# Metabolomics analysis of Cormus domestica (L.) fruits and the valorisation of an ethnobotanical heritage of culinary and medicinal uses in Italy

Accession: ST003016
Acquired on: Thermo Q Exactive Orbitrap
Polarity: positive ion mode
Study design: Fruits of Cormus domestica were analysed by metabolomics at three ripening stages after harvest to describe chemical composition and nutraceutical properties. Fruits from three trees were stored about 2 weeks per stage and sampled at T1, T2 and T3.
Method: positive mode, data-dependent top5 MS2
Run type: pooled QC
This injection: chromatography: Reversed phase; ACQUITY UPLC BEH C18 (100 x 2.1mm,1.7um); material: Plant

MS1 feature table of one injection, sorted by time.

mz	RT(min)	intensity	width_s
268.066	0.72	3.1e6	8
286.092	0.72	1.9e6	8
228.084	0.72	1.3e6	7
284.170	0.72	1.0e6	14
220.041	0.72	8.1e5	6
164.054	0.72	6.5e5	10
353.084	0.72	6.1e5	6
348.129	0.72	6.1e5	5
319.100	0.73	4.9e6	7
302.087	0.73	1.2e6	7
332.134	0.73	1.2e6	6
314.144	0.73	1.1e6	8
338.181	0.74	4.9e6	14
390.137	0.74	8.7e5	8
177.992	0.74	6.1e5	8
210.037	0.76	4.0e6	11
188.055	0.76	3.6e6	12
317.084	0.76	1.7e6	20
142.050	0.76	1.2e6	12
139.075	0.76	1.1e6	24
157.086	0.76	5.7e5	11
204.134	0.76	5.5e5	6
439.178	0.77	3.0e6	5
280.995	0.77	9.9e5	21
523.199	0.77	6.0e5	5
288.989	0.77	6.0e5	131
249.045	0.77	5.6e5	21
149.953	0.78	1.3e6	18
159.969	0.78	7.7e5	18
279.987	0.78	7.4e5	17
200.044	0.78	5.5e5	40
141.958	0.80	1.9e6	17
172.977	0.80	1.5e6	13
144.997	0.80	8.5e5	20
184.985	0.80	8.0e5	17
127.034	0.80	7.2e5	13
113.964	0.80	6.9e5	16
182.029	0.80	6.8e5	16
105.003	0.80	5.6e5	18
198.037	0.82	5.7e5	11
314.092	0.83	5.5e5	10
255.232	0.85	2.0e6	163
141.018	0.85	9.6e5	58
293.054	0.85	8.1e5	20
180.063	0.85	6.5e5	6
309.027	0.85	6.0e5	22
117.091	0.86	1.1e6	14
135.101	0.86	7.3e5	14
180.102	0.88	5.1e6	6
170.045	0.88	2.6e6	11
157.083	0.88	1.4e6	11
153.055	0.88	1.0e6	31
127.075	0.88	6.9e5	18
198.073	0.88	6.4e5	10
127.034	0.88	6.4e5	22
271.263	0.89	1.2e6	127
119.019	0.90	1.1e6	22
257.063	0.90	1.1e6	6
273.094	0.90	9.0e5	18
133.034	0.92	5.7e5	21
166.071	0.93	3.1e6	10
149.044	0.93	2.5e6	17
152.070	0.93	2.4e6	8
85.065	0.93	2.0e6	13
149.081	0.93	1.5e6	13
233.149	0.93	9.3e5	9
232.997	0.93	8.8e5	8
151.949	0.93	7.0e5	16
407.116	0.93	6.3e5	7
142.949	0.93	6.1e5	21
193.008	0.93	5.8e5	15
132.958	0.94	1.5e6	21
169.013	0.94	1.1e6	7
160.960	0.94	6.3e5	21
333.115	0.95	6.6e5	23
301.089	0.97	3.1e6	18
214.059	0.97	7.6e5	7
207.044	0.98	1.5e6	12
214.096	0.98	9.2e5	4
213.023	0.98	7.4e5	10
147.049	0.98	6.3e5	6
198.994	0.99	4.7e6	9
315.128	0.99	2.2e6	7
249.118	0.99	2.0e6	7
202.990	0.99	1.8e6	9
190.029	0.99	1.5e6	7
199.044	0.99	1.3e6	11
283.068	0.99	1.3e6	7
117.056	0.99	1.1e6	6
291.059	0.99	8.2e5	7
147.094	0.99	7.1e5	6
232.003	0.99	6.8e5	9
169.062	1.01	1.5e6	8
203.091	1.01	1.4e6	13
193.000	1.01	1.3e6	9
171.065	1.01	1.2e6	6
324.050	1.01	7.8e5	9
271.039	1.01	6.4e5	7
324.165	1.01	5.6e5	24
206.102	1.02	2.5e6	13
